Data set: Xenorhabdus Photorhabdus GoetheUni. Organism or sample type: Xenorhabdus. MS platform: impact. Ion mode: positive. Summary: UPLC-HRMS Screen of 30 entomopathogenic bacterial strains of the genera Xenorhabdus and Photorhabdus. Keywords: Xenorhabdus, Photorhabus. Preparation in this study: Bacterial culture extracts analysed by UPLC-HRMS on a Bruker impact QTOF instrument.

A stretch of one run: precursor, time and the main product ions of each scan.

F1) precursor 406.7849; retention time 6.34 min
114.090 67
115.092 4
134.095 5
142.085 100
143.088 7
227.175 37
228.178 4
303.171 9
340.258 4
388.259 8

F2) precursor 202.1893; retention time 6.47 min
99.933 44
103.055 38
114.970 37
116.059 51
116.975 35
117.932 42
128.948 100
129.952 40
145.940 42
182.086 77

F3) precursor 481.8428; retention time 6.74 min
134.095 66
142.085 81
202.191 56
300.709 99
326.244 46
374.244 71
381.252 100
381.753 45
437.794 90
438.295 47

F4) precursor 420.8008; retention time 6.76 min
99.090 23
134.095 12
149.023 13
244.168 8
324.709 7
367.270 31
409.292 100
410.295 24
417.806 20
418.305 17

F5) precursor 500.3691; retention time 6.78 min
202.191 48
213.160 84
312.228 59
319.236 69
326.244 58
399.778 100
400.279 45
425.312 86
456.321 71
456.822 36

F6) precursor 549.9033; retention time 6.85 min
134.095 43
202.191 38
213.160 42
312.228 52
326.244 46
449.312 100
449.813 60
505.854 59
506.356 44
549.904 38

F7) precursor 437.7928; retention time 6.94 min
116.069 68
134.094 44
142.085 50
166.085 32
220.167 32
229.154 33
269.185 46
279.172 49
301.151 100
326.246 36

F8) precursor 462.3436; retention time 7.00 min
100.110 29
114.090 93
115.093 14
134.095 62
142.085 100
162.091 70
190.086 48
202.191 12
261.160 53
374.242 18

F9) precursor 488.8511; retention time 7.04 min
134.095 17
202.191 28
251.176 43
307.718 82
308.219 28
388.259 100
388.761 35
389.263 15
444.802 72
445.304 29

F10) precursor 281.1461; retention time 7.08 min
140.106 73
168.103 69
181.063 13
181.097 100
182.098 12
205.100 13
220.088 25
261.162 15
279.169 16
281.146 13

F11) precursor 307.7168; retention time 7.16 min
95.084 12
116.069 100
123.116 10
127.110 14
139.085 15
185.092 10
196.133 20
203.025 9
219.988 14
297.264 9

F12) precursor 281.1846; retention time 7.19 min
95.085 6
115.054 5
140.106 100
141.109 10
167.061 26
168.102 37
181.097 10
191.085 7
192.093 7
238.097 9

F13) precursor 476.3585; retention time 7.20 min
114.090 13
134.095 37
142.085 25
162.091 100
190.086 92
191.089 11
275.176 17
303.171 11
326.244 12
388.259 17

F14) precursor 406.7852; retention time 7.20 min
134.095 96
142.086 44
154.085 36
199.163 37
213.160 79
269.702 100
270.203 35
312.227 50
326.244 59
350.244 60

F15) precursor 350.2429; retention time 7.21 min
134.095 100
142.084 28
185.167 21
199.162 68
213.160 95
234.150 39
269.699 22
270.201 20
312.226 37
326.246 36

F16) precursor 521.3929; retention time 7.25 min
114.090 34
142.085 100
202.191 20
227.175 27
326.244 15
340.259 78
420.801 37
421.303 17
453.343 23
477.344 21

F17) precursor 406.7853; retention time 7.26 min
114.090 25
134.095 100
142.085 45
213.159 21
220.168 29
225.123 17
312.228 18
326.243 77
350.243 41
406.786 22

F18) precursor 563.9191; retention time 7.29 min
142.085 14
202.191 8
213.159 17
326.243 100
327.247 19
382.786 11
439.328 34
440.331 9
463.328 10
463.830 6

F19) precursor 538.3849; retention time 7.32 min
134.095 58
142.085 85
202.191 48
300.709 37
357.252 73
357.753 37
374.243 100
437.794 85
438.296 51
494.335 50

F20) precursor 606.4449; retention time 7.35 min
202.191 18
213.159 39
312.228 31
326.244 100
327.247 17
425.312 49
425.814 15
505.854 29
506.355 24
524.380 33

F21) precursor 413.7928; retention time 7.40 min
134.095 50
142.085 55
213.160 34
220.167 60
269.702 28
276.710 90
277.211 29
326.244 100
357.252 55
357.754 25

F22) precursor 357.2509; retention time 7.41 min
134.095 55
150.129 23
185.165 16
196.133 19
213.159 21
220.167 87
276.709 64
277.211 24
326.244 100
327.246 17

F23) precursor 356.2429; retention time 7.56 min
114.090 56
134.095 50
142.085 100
196.134 16
213.159 19
244.136 24
255.170 17
276.709 33
324.226 14
326.242 15

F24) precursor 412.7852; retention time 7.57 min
114.090 59
134.095 20
142.085 100
183.113 13
213.159 36
220.166 14
225.122 23
227.176 12
276.710 13
326.245 17

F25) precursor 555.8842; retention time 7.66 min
114.090 18
133.085 14
142.085 53
154.085 27
171.113 100
172.116 14
213.158 15
229.154 16
326.244 62
439.329 15

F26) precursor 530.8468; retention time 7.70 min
142.085 4
147.075 10
151.085 4
244.129 100
245.132 11
326.243 6
367.270 11
409.291 38
410.294 8
530.848 10

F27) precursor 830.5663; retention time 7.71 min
196.133 23
213.159 32
312.228 35
326.243 91
327.246 17
425.312 100
426.315 25
439.328 61
538.396 68
539.399 21

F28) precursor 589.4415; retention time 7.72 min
114.090 55
134.095 5
142.085 100
143.088 6
190.086 4
227.175 14
303.169 9
326.244 5
388.259 13
501.343 5

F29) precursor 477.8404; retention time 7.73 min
134.095 39
140.106 31
142.085 29
168.102 85
190.086 24
213.159 31
267.170 26
374.244 75
380.254 100
381.258 22

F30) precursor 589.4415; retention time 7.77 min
114.090 48
133.084 7
134.095 10
142.085 100
143.089 6
227.175 14
303.169 10
326.242 6
374.242 6
388.259 16

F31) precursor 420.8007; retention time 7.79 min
114.090 51
134.095 31
142.085 100
149.022 26
227.175 23
255.170 17
276.709 16
283.718 17
340.258 15
420.803 16

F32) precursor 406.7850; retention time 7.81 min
134.095 18
199.163 18
213.159 33
220.167 12
269.702 36
270.203 12
326.244 100
326.746 23
327.247 15
406.785 14

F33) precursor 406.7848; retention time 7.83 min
134.095 15
142.085 15
190.086 10
213.160 26
220.167 22
269.701 30
326.244 100
326.746 19
327.247 19
406.786 18

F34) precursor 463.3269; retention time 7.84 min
114.089 16
134.095 35
142.085 47
171.149 17
213.160 30
269.701 17
312.227 37
326.244 100
327.248 16
399.779 20

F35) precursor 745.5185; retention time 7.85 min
114.090 34
142.085 100
143.088 7
196.133 10
227.176 17
255.170 25
340.259 39
341.262 6
453.343 45
454.347 13

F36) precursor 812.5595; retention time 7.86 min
114.089 21
142.085 43
196.134 19
213.159 20
312.230 31
326.244 100
327.248 25
439.329 37
487.329 23
812.564 26

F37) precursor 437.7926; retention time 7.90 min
114.090 40
134.095 50
142.085 75
168.102 60
259.141 35
281.185 39
291.168 53
300.710 46
374.244 38
434.227 100

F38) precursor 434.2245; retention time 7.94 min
114.090 100
134.095 78
140.105 32
142.085 95
154.121 33
168.102 47
182.117 26
213.160 23
300.710 25
374.243 31

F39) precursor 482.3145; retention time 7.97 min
114.090 26
140.106 39
142.085 64
168.102 100
213.160 26
227.175 14
281.186 86
326.243 83
327.246 13
380.254 39

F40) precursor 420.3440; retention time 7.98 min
134.095 16
142.085 14
275.702 13
389.326 24
389.828 8
402.828 8
411.340 100
411.841 51
412.343 15
420.345 6

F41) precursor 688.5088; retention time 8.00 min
124.079 7
133.084 13
142.085 9
185.164 8
213.158 12
244.132 9
326.244 100
327.246 19
487.328 21
600.411 7

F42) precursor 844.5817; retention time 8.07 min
142.085 6
185.164 5
196.133 15
213.159 14
326.243 100
327.246 18
439.327 49
440.331 12
552.411 29
553.414 9

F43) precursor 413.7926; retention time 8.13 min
114.089 31
134.095 35
142.085 77
220.167 61
275.702 29
276.710 97
326.243 55
333.251 100
333.753 43
413.792 37

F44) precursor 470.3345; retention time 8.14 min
114.089 55
116.068 25
142.085 100
227.175 17
276.710 18
326.245 41
333.251 16
340.258 26
409.292 17
470.336 17

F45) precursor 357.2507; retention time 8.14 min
134.095 18
144.064 8
150.128 11
196.132 11
213.160 8
220.167 45
276.710 38
277.212 12
326.244 45
357.253 100

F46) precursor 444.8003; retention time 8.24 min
114.089 50
134.095 31
142.085 100
168.102 29
182.117 32
190.086 26
276.708 23
295.201 35
433.354 29
441.297 59

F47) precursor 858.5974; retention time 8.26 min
114.090 35
142.085 100
196.133 12
227.175 22
255.170 28
340.259 52
453.344 45
454.346 11
566.427 36
567.430 12

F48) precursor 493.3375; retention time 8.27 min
114.090 35
133.084 13
134.095 20
140.106 34
142.085 51
168.102 100
196.133 33
267.171 18
380.255 53
493.337 36

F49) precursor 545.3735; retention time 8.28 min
124.079 33
133.085 65
177.112 31
364.240 97
364.742 45
444.782 100
445.284 43
501.325 76
501.825 39
545.376 50

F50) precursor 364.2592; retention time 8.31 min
114.090 22
142.085 100
196.133 19
221.146 18
227.176 49
255.168 21
274.188 22
283.718 38
284.218 20
340.259 23

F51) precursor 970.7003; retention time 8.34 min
142.085 42
196.133 16
227.175 19
326.244 33
340.259 100
341.263 20
453.343 59
454.347 16
566.427 27
679.510 22

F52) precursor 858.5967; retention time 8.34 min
114.090 17
142.085 49
196.133 16
227.175 17
326.243 26
340.259 100
341.262 19
453.343 62
454.346 16
566.427 36

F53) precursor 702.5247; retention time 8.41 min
114.090 44
124.080 24
133.084 69
142.085 100
168.103 20
177.112 22
227.176 16
255.170 33
340.259 52
501.343 29

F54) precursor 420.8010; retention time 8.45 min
114.090 41
119.084 23
127.146 37
134.094 26
142.085 52
149.022 100
154.086 59
220.166 23
340.256 23
410.332 55

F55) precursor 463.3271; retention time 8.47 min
114.090 16
134.095 24
142.085 41
213.159 31
276.709 43
326.244 100
327.248 14
382.786 30
439.328 23
463.329 33

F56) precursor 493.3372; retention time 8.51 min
114.090 86
133.085 17
134.095 24
140.106 54
142.085 100
154.085 24
168.102 97
182.118 27
213.160 19
281.185 68

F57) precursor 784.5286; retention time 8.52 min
133.085 4
140.106 19
168.102 58
169.105 6
244.133 5
281.186 100
282.189 15
380.254 27
493.338 61
494.340 19

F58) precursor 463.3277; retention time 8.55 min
114.090 28
133.085 19
134.095 22
142.085 50
213.160 37
276.709 39
326.244 100
382.785 73
439.331 25
463.328 53

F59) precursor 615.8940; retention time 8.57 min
102.066 17
124.079 29
131.088 18
133.085 77
146.093 23
153.100 17
177.112 36
268.164 16
326.244 17
615.896 100

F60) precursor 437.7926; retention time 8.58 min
100.111 36
114.090 50
134.095 61
142.085 100
234.183 36
255.169 38
290.726 34
300.711 31
357.252 62
371.267 72
